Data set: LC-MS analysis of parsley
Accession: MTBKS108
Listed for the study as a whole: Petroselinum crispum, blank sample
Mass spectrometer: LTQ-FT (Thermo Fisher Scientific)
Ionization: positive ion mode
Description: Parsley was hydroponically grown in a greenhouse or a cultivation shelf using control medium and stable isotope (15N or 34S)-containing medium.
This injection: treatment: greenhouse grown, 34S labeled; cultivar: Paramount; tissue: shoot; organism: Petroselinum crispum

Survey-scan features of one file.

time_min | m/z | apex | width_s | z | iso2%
11.49 | 784.588 | 8.8e4 | 8 | - | -
11.49 | 622.677 | 5.7e4 | 8 | 1 | -
11.49 | 748.620 | 5.6e4 | 8 | 1 | 36
11.49 | 954.509 | 5.6e4 | 8 | - | -
11.49 | 706.639 | 4.8e4 | 8 | - | -
11.49 | 704.621 | 4.6e4 | 10 | - | -
11.49 | 663.660 | 4.4e4 | 8 | - | -
11.49 | 872.544 | 4.0e4 | 8 | - | -
11.49 | 664.659 | 4.0e4 | 8 | - | -
11.49 | 790.601 | 3.6e4 | 8 | 1 | -
11.49 | 952.511 | 3.6e4 | 8 | - | -
11.49 | 874.562 | 3.4e4 | 8 | - | -
11.49 | 580.697 | 3.2e4 | 8 | - | -
11.49 | 665.657 | 3.0e4 | 8 | 1 | -
11.49 | 705.639 | 2.8e4 | 8 | - | -
11.49 | 917.543 | 2.6e4 | 8 | - | -
11.49 | 581.695 | 2.5e4 | 8 | - | -
11.49 | 621.679 | 2.5e4 | 10 | - | -
11.49 | 452.737 | 2.4e4 | 8 | - | -
11.49 | 717.724 | 2.3e4 | 8 | - | -
11.53 | 618.662 | 1.1e5 | 10 | - | -
11.53 | 700.626 | 9.6e4 | 10 | - | -
11.53 | 448.741 | 9.1e4 | 10 | - | -
11.53 | 189.160 | 8.6e4 | 13 | - | -
11.53 | 534.701 | 8.5e4 | 10 | - | -
11.53 | 364.780 | 8.1e4 | 10 | - | -
11.53 | 868.549 | 7.4e4 | 10 | - | -
11.53 | 450.739 | 6.2e4 | 10 | - | -
11.53 | 280.818 | 5.6e4 | 10 | - | -
11.53 | 189.159 | 5.2e4 | 13 | - | -
11.53 | 366.778 | 3.9e4 | 10 | - | -
11.53 | 788.582 | 3.7e4 | 10 | - | -
11.53 | 536.699 | 2.7e4 | 8 | - | -
11.53 | 620.659 | 2.6e4 | 10 | - | -
11.53 | 227.116 | 2.6e4 | 11 | - | -
11.53 | 789.327 | 2.5e4 | 19 | - | -
11.53 | 956.507 | 2.4e4 | 8 | - | -
11.56 | 601.769 | 8.0e4 | 8 | - | -
11.56 | 517.808 | 5.5e4 | 8 | - | -
11.56 | 685.730 | 4.4e4 | 10 | - | -
11.59 | 349.884 | 5.7e4 | 7 | - | -
11.59 | 433.846 | 5.6e4 | 6 | - | -
11.59 | 376.895 | 5.6e4 | 7 | - | -
11.59 | 265.923 | 5.0e4 | 7 | - | -
11.59 | 208.972 | 2.4e4 | 7 | - | -
11.59 | 304.986 | 2.3e4 | 7 | - | -
11.62 | 219.027 | 4.5e4 | 9 | - | -
11.65 | 379.966 | 9.6e4 | 7 | - | -
11.68 | 475.176 | 6.8e4 | 7 | - | -
11.68 | 147.076 | 5.9e4 | 5 | - | -
11.68 | 356.026 | 4.4e4 | 7 | - | -
11.68 | 476.161 | 2.9e4 | 9 | - | -
11.68 | 448.166 | 2.3e4 | 7 | - | -
11.70 | 369.057 | 9.5e4 | 9 | - | -
11.73 | 581.610 | 1.1e5 | 17 | - | -
11.73 | 527.148 | 9.6e4 | 14 | - | -
11.73 | 368.098 | 5.9e4 | 11 | - | -
11.73 | 565.104 | 3.0e4 | 13 | - | -
11.76 | 185.032 | 8.1e4 | 17 | - | -
11.76 | 480.463 | 7.3e4 | 17 | - | -
11.76 | 581.598 | 6.6e4 | 16 | - | -
11.76 | 442.028 | 5.1e4 | 16 | - | -
11.76 | 480.456 | 4.7e4 | 16 | - | -
11.76 | 552.520 | 3.9e4 | 9 | - | -
11.76 | 293.140 | 3.5e4 | 8 | - | -
11.76 | 381.059 | 3.4e4 | 35 | - | -
11.76 | 294.142 | 3.3e4 | 16 | - | -
11.76 | 502.301 | 3.1e4 | 30 | - | -
11.76 | 409.280 | 3.0e4 | 30 | - | -
11.76 | 356.471 | 3.0e4 | 21 | - | -
11.76 | 581.585 | 2.5e4 | 17 | - | -
11.79 | 581.645 | 9.0e4 | 14 | - | -
11.79 | 526.251 | 8.6e4 | 12 | - | -
11.79 | 480.492 | 7.0e4 | 9 | - | -
11.79 | 564.145 | 5.1e4 | 16 | - | -
11.79 | 604.260 | 4.2e4 | 14 | - | -
11.79 | 623.239 | 3.8e4 | 10 | - | -
11.79 | 381.071 | 3.3e4 | 19 | - | -
11.83 | 756.340 | 1.1e5 | 12 | - | -
11.83 | 650.055 | 9.7e4 | 25 | - | -
11.83 | 526.242 | 9.5e4 | 10 | - | -
11.83 | 613.942 | 9.4e4 | 24 | - | -
11.83 | 581.638 | 9.1e4 | 15 | - | -
11.83 | 731.353 | 7.9e4 | 10 | 2 | -
11.83 | 683.307 | 6.8e4 | 10 | - | -
11.83 | 877.419 | 6.3e4 | 8 | - | -
11.83 | 920.895 | 5.5e4 | 30 | - | -
11.83 | 829.063 | 4.7e4 | 8 | - | -
11.83 | 502.327 | 4.2e4 | 10 | - | -
11.83 | 943.102 | 4.2e4 | 8 | - | -
11.83 | 512.248 | 4.1e4 | 8 | - | -
11.83 | 677.295 | 4.1e4 | 10 | - | -
11.83 | 531.226 | 3.9e4 | 10 | - | -
11.83 | 813.296 | 3.8e4 | 14 | - | -
11.83 | 334.884 | 3.1e4 | 12 | - | -
11.83 | 184.073 | 2.7e4 | 12 | - | -
11.83 | 334.867 | 2.6e4 | 19 | - | -
11.83 | 585.270 | 2.3e4 | 10 | - | -
11.87 | 650.037 | 1.1e5 | 18 | - | -
11.87 | 613.925 | 1.1e5 | 18 | - | -
11.87 | 552.529 | 7.1e4 | 24 | - | -
11.87 | 850.042 | 6.6e4 | 21 | - | -
11.87 | 293.141 | 4.6e4 | 10 | - | -
11.87 | 381.063 | 4.3e4 | 12 | - | -
11.87 | 409.290 | 4.1e4 | 20 | - | -
11.87 | 756.841 | 3.6e4 | 10 | - | -
11.87 | 356.474 | 3.0e4 | 25 | - | -
11.87 | 315.740 | 3.0e4 | 19 | - | -
11.87 | 334.874 | 2.7e4 | 30 | - | -
11.87 | 315.737 | 2.5e4 | 19 | - | -
11.90 | 690.662 | 9.5e4 | 21 | - | -
11.90 | 480.467 | 9.2e4 | 20 | - | -
11.90 | 736.705 | 9.0e4 | 16 | - | -
11.90 | 552.536 | 8.2e4 | 27 | - | -
11.90 | 1105.035 | 6.8e4 | 18 | - | -
11.90 | 409.286 | 5.9e4 | 23 | - | -
11.90 | 442.031 | 5.8e4 | 21 | - | -
11.90 | 920.873 | 5.5e4 | 19 | - | -
11.90 | 502.305 | 4.4e4 | 34 | - | -
11.90 | 334.873 | 4.3e4 | 16 | - | -
11.90 | 356.477 | 3.8e4 | 34 | - | -
11.90 | 829.375 | 3.6e4 | 10 | - | -
11.90 | 184.073 | 3.5e4 | 16 | - | -
11.90 | 356.480 | 2.7e4 | 37 | - | -
11.93 | 650.048 | 1.1e5 | 25 | - | -
11.93 | 613.935 | 9.6e4 | 23 | - | -
11.93 | 552.546 | 8.4e4 | 19 | - | -
11.93 | 736.722 | 8.3e4 | 25 | - | -
11.93 | 1105.062 | 7.4e4 | 20 | - | -
11.93 | 850.059 | 6.2e4 | 16 | - | -
11.93 | 442.039 | 6.1e4 | 14 | - | -
11.93 | 409.295 | 4.8e4 | 27 | - | -
11.93 | 381.066 | 4.7e4 | 7 | - | -
11.93 | 356.484 | 4.6e4 | 27 | - | -
11.93 | 502.317 | 4.2e4 | 18 | - | -
11.93 | 334.880 | 3.5e4 | 30 | - | -
11.93 | 1227.838 | 3.4e4 | 23 | - | -
11.97 | 690.676 | 8.9e4 | 20 | - | -
11.97 | 503.171 | 5.8e4 | 11 | - | -
11.97 | 789.343 | 4.7e4 | 25 | - | -
11.97 | 585.774 | 4.3e4 | 6 | - | -
11.97 | 356.487 | 3.5e4 | 21 | - | -
11.97 | 250.139 | 2.8e4 | 7 | - | -
11.97 | 315.745 | 2.5e4 | 25 | - | -
12.00 | 1381.284 | 8.1e4 | 27 | - | -
12.00 | 526.214 | 7.5e4 | 25 | - | -
12.00 | 613.914 | 4.7e4 | 26 | - | -
12.00 | 789.327 | 4.6e4 | 20 | - | -
12.00 | 462.181 | 3.3e4 | 5 | - | -
12.02 | 526.222 | 9.8e4 | 39 | - | -
12.02 | 491.208 | 9.1e4 | 7 | - | -
12.02 | 690.649 | 4.5e4 | 15 | - | -
12.02 | 526.203 | 3.3e4 | 15 | - | -
12.02 | 613.895 | 2.7e4 | 6 | - | -
12.06 | 418.155 | 5.1e4 | 9 | - | -
12.09 | 480.478 | 7.2e4 | 13 | - | -
12.09 | 504.155 | 6.8e4 | 11 | - | -
12.09 | 388.144 | 6.1e4 | 8 | - | -
12.09 | 383.094 | 4.3e4 | 9 | - | -
12.12 | 543.131 | 4.5e4 | 16 | - | -
12.12 | 666.207 | 4.3e4 | 9 | - | -
12.12 | 358.134 | 3.1e4 | 9 | - | -
12.15 | 328.123 | 4.8e4 | 11 | - | -
12.15 | 325.112 | 4.4e4 | 5 | - | -
12.15 | 622.218 | 2.5e4 | 7 | - | -
12.18 | 309.129 | 3.9e4 | 13 | - | -
12.21 | 221.041 | 6.4e4 | 13 | - | -
12.21 | 850.034 | 3.4e4 | 17 | - | -
12.24 | 520.186 | 4.2e4 | 13 | - | -
12.24 | 343.123 | 3.0e4 | 11 | - | -
12.24 | 362.164 | 2.8e4 | 9 | - | -
12.27 | 366.168 | 7.9e4 | 7 | 1 | -
12.27 | 526.245 | 3.5e4 | 15 | - | -
12.27 | 1105.080 | 2.3e4 | 13 | - | -
12.30 | 413.105 | 3.6e4 | 12 | - | -
12.30 | 281.063 | 2.6e4 | 18 | - | -
12.30 | 363.149 | 2.5e4 | 15 | - | -
12.33 | 200.113 | 6.6e4 | 24 | - | -
12.33 | 850.056 | 3.1e4 | 9 | - | -
12.33 | 266.123 | 3.0e4 | 15 | - | -
12.33 | 1004.599 | 2.3e4 | 20 | - | -
12.36 | 184.089 | 5.0e4 | 10 | 1 | -
12.36 | 363.168 | 2.4e4 | 16 | - | -
12.40 | 502.309 | 2.8e4 | 36 | - | -
12.43 | 242.123 | 6.7e4 | 15 | - | -
12.43 | 552.562 | 5.3e4 | 8 | - | -
12.43 | 706.297 | 5.2e4 | 12 | - | -
12.43 | 200.112 | 4.9e4 | 25 | - | -
12.46 | 725.210 | 9.9e4 | 22 | 1 | -
12.46 | 581.642 | 8.7e4 | 14 | - | -
12.46 | 526.250 | 7.7e4 | 6 | - | -
12.46 | 650.070 | 7.5e4 | 8 | - | -
12.46 | 613.957 | 7.1e4 | 8 | - | -
12.46 | 736.742 | 5.2e4 | 12 | - | -
12.46 | 704.281 | 4.4e4 | 20 | 1 | -
12.46 | 850.082 | 3.0e4 | 14 | - | -
12.49 | 219.026 | 6.0e4 | 16 | - | -
12.49 | 690.669 | 5.3e4 | 18 | - | -
12.49 | 545.147 | 4.4e4 | 14 | 1 | -
12.53 | 866.333 | 9.9e4 | 18 | 1 | -
12.53 | 669.244 | 8.8e4 | 16 | 1 | -
12.53 | 581.619 | 6.7e4 | 10 | - | -
12.53 | 920.876 | 2.8e4 | 33 | - | -
12.53 | 386.165 | 2.7e4 | 12 | - | -
12.56 | 505.176 | 9.1e4 | 14 | 1 | -
12.56 | 864.318 | 7.4e4 | 16 | 1 | -
12.56 | 705.185 | 5.0e4 | 14 | - | -
12.56 | 702.265 | 3.5e4 | 18 | - | -
12.56 | 684.255 | 3.4e4 | 14 | 1 | -
12.56 | 204.086 | 3.1e4 | 24 | - | -
12.56 | 198.097 | 2.3e4 | 14 | - | -
12.59 | 1026.371 | 8.0e4 | 16 | 1 | -
12.59 | 219.027 | 6.6e4 | 8 | - | -
12.59 | 343.123 | 6.4e4 | 12 | - | -
12.59 | 723.195 | 5.7e4 | 19 | 1 | -
12.59 | 487.165 | 5.4e4 | 14 | - | -
12.59 | 204.087 | 4.8e4 | 22 | - | -
12.59 | 1381.296 | 4.7e4 | 29 | - | -
12.59 | 650.054 | 4.4e4 | 18 | - | -
12.59 | 552.548 | 3.4e4 | 27 | - | -
12.59 | 480.476 | 3.2e4 | 14 | - | -
12.59 | 651.245 | 2.7e4 | 16 | - | -
12.59 | 409.296 | 2.6e4 | 10 | - | -
12.63 | 659.260 | 1.1e5 | 12 | 1 | -
12.63 | 681.230 | 7.5e4 | 15 | 1 | -
12.63 | 581.604 | 4.9e4 | 10 | - | -
12.63 | 526.236 | 4.6e4 | 16 | - | -
12.63 | 613.942 | 4.1e4 | 18 | - | -
12.63 | 639.234 | 3.6e4 | 12 | - | -
12.63 | 462.181 | 3.6e4 | 13 | - | -
12.63 | 850.065 | 2.5e4 | 10 | - | -
12.63 | 624.234 | 2.4e4 | 14 | - | -
12.63 | 480.455 | 2.3e4 | 17 | - | -
12.66 | 315.128 | 8.2e4 | 17 | 1 | -
12.66 | 857.252 | 6.5e4 | 12 | 1 | -
12.66 | 526.242 | 3.8e4 | 12 | - | -
12.66 | 697.216 | 3.1e4 | 15 | - | -
12.66 | 480.483 | 2.7e4 | 12 | - | -
12.66 | 581.648 | 2.3e4 | 14 | - | -
12.69 | 332.155 | 7.7e4 | 15 | - | -
12.69 | 629.249 | 5.2e4 | 11 | 1 | -
12.69 | 521.193 | 3.7e4 | 17 | - | -
12.69 | 491.183 | 2.6e4 | 9 | - | -
12.72 | 695.199 | 3.7e4 | 18 | 1 | -
12.75 | 1189.433 | 3.0e4 | 13 | 1 | -
12.78 | 505.224 | 3.6e4 | 11 | - | -
12.78 | 526.212 | 2.8e4 | 15 | - | -
12.78 | 613.908 | 2.7e4 | 17 | - | -
12.78 | 736.691 | 2.5e4 | 19 | - | -
12.81 | 351.068 | 9.1e4 | 9 | 1 | 9
12.81 | 665.260 | 4.5e4 | 11 | 1 | -
12.81 | 475.213 | 3.6e4 | 9 | - | -
12.81 | 581.587 | 3.5e4 | 7 | - | -
12.81 | 650.008 | 3.4e4 | 11 | - | -
12.81 | 323.074 | 3.4e4 | 11 | - | -
12.81 | 526.199 | 3.0e4 | 7 | - | -
12.81 | 613.896 | 2.9e4 | 9 | - | -
12.81 | 480.446 | 2.4e4 | 9 | - | -
12.81 | 736.673 | 2.3e4 | 13 | - | -
12.84 | 330.139 | 6.4e4 | 9 | - | -
12.84 | 473.197 | 4.6e4 | 9 | - | -
12.84 | 690.653 | 3.1e4 | 22 | - | -
12.84 | 665.189 | 2.6e4 | 12 | - | -
12.87 | 693.184 | 6.6e4 | 7 | 1 | -
12.87 | 672.255 | 4.5e4 | 7 | 1 | -
12.90 | 503.208 | 1.1e5 | 9 | 1 | -
12.90 | 724.198 | 7.5e4 | 39 | - | -
12.90 | 519.178 | 5.0e4 | 9 | 1 | -
12.90 | 783.216 | 3.1e4 | 8 | - | -
12.93 | 1065.311 | 8.9e4 | 9 | - | -
12.93 | 295.102 | 4.6e4 | 15 | - | -
12.93 | 526.227 | 2.8e4 | 9 | - | -
12.93 | 476.197 | 2.6e4 | 11 | - | -
12.97 | 276.119 | 1.0e5 | 17 | 1 | -
12.97 | 381.074 | 2.7e4 | 15 | - | -
13.00 | 342.139 | 1.1e5 | 6 | - | -
13.00 | 705.185 | 8.2e4 | 25 | - | -
13.00 | 1027.356 | 6.6e4 | 19 | 1 | 13
13.00 | 526.241 | 5.9e4 | 15 | - | -
13.00 | 1047.301 | 4.1e4 | 11 | - | -
13.00 | 480.477 | 4.0e4 | 13 | - | -
13.00 | 325.106 | 3.3e4 | 17 | - | -
13.00 | 442.040 | 2.9e4 | 9 | - | -
13.00 | 384.150 | 2.8e4 | 13 | - | -
13.00 | 409.296 | 2.6e4 | 13 | - | -
13.00 | 850.056 | 2.4e4 | 10 | - | -
13.00 | 789.342 | 2.3e4 | 11 | - | -
13.03 | 581.626 | 5.9e4 | 13 | - | -
13.03 | 613.939 | 5.2e4 | 15 | - | -
13.03 | 650.052 | 5.1e4 | 15 | - | -
13.03 | 687.174 | 4.7e4 | 17 | 1 | -
13.03 | 690.678 | 4.1e4 | 10 | - | -
13.03 | 736.721 | 3.9e4 | 11 | - | -
13.03 | 1369.472 | 3.3e4 | 21 | - | -
13.03 | 867.237 | 3.2e4 | 21 | - | -
13.06 | 363.069 | 9.7e4 | 15 | - | -
13.06 | 811.271 | 5.9e4 | 13 | 1 | -
13.06 | 523.187 | 5.4e4 | 27 | - | -
13.06 | 526.233 | 5.3e4 | 13 | - | -
13.06 | 847.293 | 4.9e4 | 21 | 1 | -
13.06 | 668.233 | 4.1e4 | 17 | - | -
13.06 | 552.542 | 3.6e4 | 13 | - | -
13.06 | 649.200 | 2.7e4 | 15 | 1 | -
13.06 | 204.087 | 2.7e4 | 39 | - | -
13.06 | 829.282 | 2.5e4 | 19 | - | -
13.06 | 1189.407 | 2.5e4 | 15 | 1 | -
13.06 | 1198.413 | 2.5e4 | 19 | 1 | -
13.06 | 381.066 | 2.4e4 | 20 | - | -
13.09 | 289.092 | 9.6e4 | 21 | 1 | -
13.12 | 388.181 | 1.1e5 | 21 | 1 | -
13.12 | 581.635 | 5.7e4 | 19 | - | -
13.12 | 666.245 | 4.8e4 | 19 | 1 | -
13.12 | 613.948 | 4.4e4 | 15 | - | -
13.12 | 307.102 | 4.0e4 | 15 | 1 | -
13.12 | 480.483 | 3.9e4 | 11 | - | -
13.12 | 361.134 | 3.7e4 | 19 | - | -
13.12 | 736.733 | 3.4e4 | 9 | - | -
13.15 | 525.122 | 8.2e4 | 19 | 1 | -
13.15 | 581.603 | 5.0e4 | 15 | - | -
13.18 | 504.192 | 1.1e5 | 19 | 1 | -
13.18 | 526.224 | 4.7e4 | 9 | - | -
13.18 | 613.919 | 4.0e4 | 19 | - | -
13.18 | 480.464 | 3.7e4 | 13 | - | -
13.18 | 846.309 | 3.3e4 | 21 | - | -
13.18 | 706.188 | 2.9e4 | 23 | - | -
13.18 | 384.150 | 2.6e4 | 17 | - | -
13.18 | 416.176 | 2.4e4 | 13 | - | -
13.21 | 684.255 | 9.7e4 | 23 | 1 | 8
13.21 | 581.609 | 5.2e4 | 15 | - | -
13.21 | 1026.372 | 3.6e4 | 30 | - | -
13.24 | 489.192 | 6.6e4 | 30 | - | -
13.28 | 1386.499 | 3.5e4 | 19 | 1 | 27
13.28 | 1407.426 | 2.9e4 | 14 | 1 | -
13.31 | 593.192 | 1.1e5 | 14 | 1 | -
13.31 | 183.086 | 8.5e4 | 45 | - | -
13.31 | 1065.311 | 7.3e4 | 17 | 1 | 17
13.31 | 738.151 | 6.4e4 | 15 | 1 | -
13.31 | 883.256 | 2.7e4 | 12 | 2 | -
13.31 | 552.519 | 2.3e4 | 12 | - | -
13.35 | 183.086 | 7.0e4 | 35 | - | -
13.35 | 1206.435 | 3.2e4 | 34 | 1 | -
13.35 | 712.199 | 3.1e4 | 10 | 2 | -
13.35 | 783.216 | 2.5e4 | 13 | 1 | -
13.38 | 864.319 | 6.3e4 | 23 | 1 | -
13.38 | 885.248 | 4.0e4 | 21 | - | -
13.38 | 193.070 | 3.8e4 | 8 | - | -
13.38 | 526.203 | 3.0e4 | 33 | - | -
13.38 | 1227.364 | 2.3e4 | 21 | 1 | -
13.41 | 193.070 | 6.1e4 | 7 | - | -
13.41 | 650.013 | 3.3e4 | 23 | - | -
13.41 | 690.636 | 2.6e4 | 17 | - | -
13.41 | 736.678 | 2.4e4 | 13 | - | -
13.44 | 588.097 | 3.8e4 | 17 | - | -
13.44 | 650.043 | 3.3e4 | 7 | - | -
13.50 | 231.027 | 3.4e4 | 19 | - | -
13.54 | 234.097 | 6.8e4 | 12 | 1 | -
13.54 | 630.108 | 6.2e4 | 15 | 1 | -
13.54 | 210.097 | 2.9e4 | 15 | - | -
13.57 | 607.171 | 3.9e4 | 14 | - | -
13.57 | 725.233 | 2.5e4 | 14 | - | -
13.67 | 225.060 | 4.2e4 | 16 | - | -
13.67 | 167.091 | 2.3e4 | 9 | - | -
13.70 | 650.028 | 4.5e4 | 21 | - | -
13.70 | 526.214 | 4.1e4 | 33 | - | -
13.70 | 207.050 | 3.9e4 | 24 | - | -
13.73 | 690.653 | 4.4e4 | 43 | - | -
13.73 | 207.049 | 3.8e4 | 21 | - | -
13.73 | 270.118 | 3.5e4 | 21 | - | -
13.76 | 487.069 | 5.6e4 | 11 | - | -
13.76 | 492.192 | 2.6e4 | 20 | - | -
13.79 | 249.036 | 4.4e4 | 5 | - | -
13.79 | 650.002 | 3.8e4 | 13 | - | -
13.79 | 526.195 | 3.8e4 | 7 | - | -
13.79 | 613.892 | 3.6e4 | 9 | - | -
13.79 | 690.625 | 2.9e4 | 14 | - | -
13.79 | 225.060 | 2.6e4 | 14 | - | -
13.85 | 329.144 | 3.9e4 | 14 | - | -
13.85 | 367.100 | 3.1e4 | 12 | - | -
13.88 | 864.318 | 9.8e4 | 7 | 1 | -
13.88 | 885.247 | 3.7e4 | 9 | 1 | -
13.88 | 346.170 | 3.5e4 | 9 | - | -
13.88 | 206.102 | 3.0e4 | 7 | - | -
13.91 | 622.218 | 1.0e5 | 9 | - | -
13.91 | 459.111 | 9.4e4 | 7 | - | -
13.91 | 685.239 | 9.2e4 | 5 | - | -
13.91 | 1026.371 | 7.2e4 | 5 | 1 | -
13.91 | 650.016 | 5.0e4 | 12 | - | -
13.91 | 234.097 | 4.9e4 | 7 | - | -
13.91 | 613.911 | 4.8e4 | 16 | - | -
13.91 | 643.147 | 4.5e4 | 7 | - | -
13.91 | 325.113 | 3.9e4 | 9 | - | -
13.91 | 343.123 | 3.5e4 | 12 | - | -
13.91 | 330.139 | 2.8e4 | 14 | - | -
13.91 | 667.229 | 2.7e4 | 9 | - | -
13.93 | 581.604 | 6.2e4 | 18 | - | -
13.93 | 650.026 | 5.7e4 | 15 | - | -
13.93 | 526.218 | 5.4e4 | 31 | - | -
13.93 | 820.327 | 4.3e4 | 7 | - | -
13.93 | 242.123 | 3.6e4 | 8 | - | -
13.93 | 491.196 | 3.5e4 | 8 | - | -
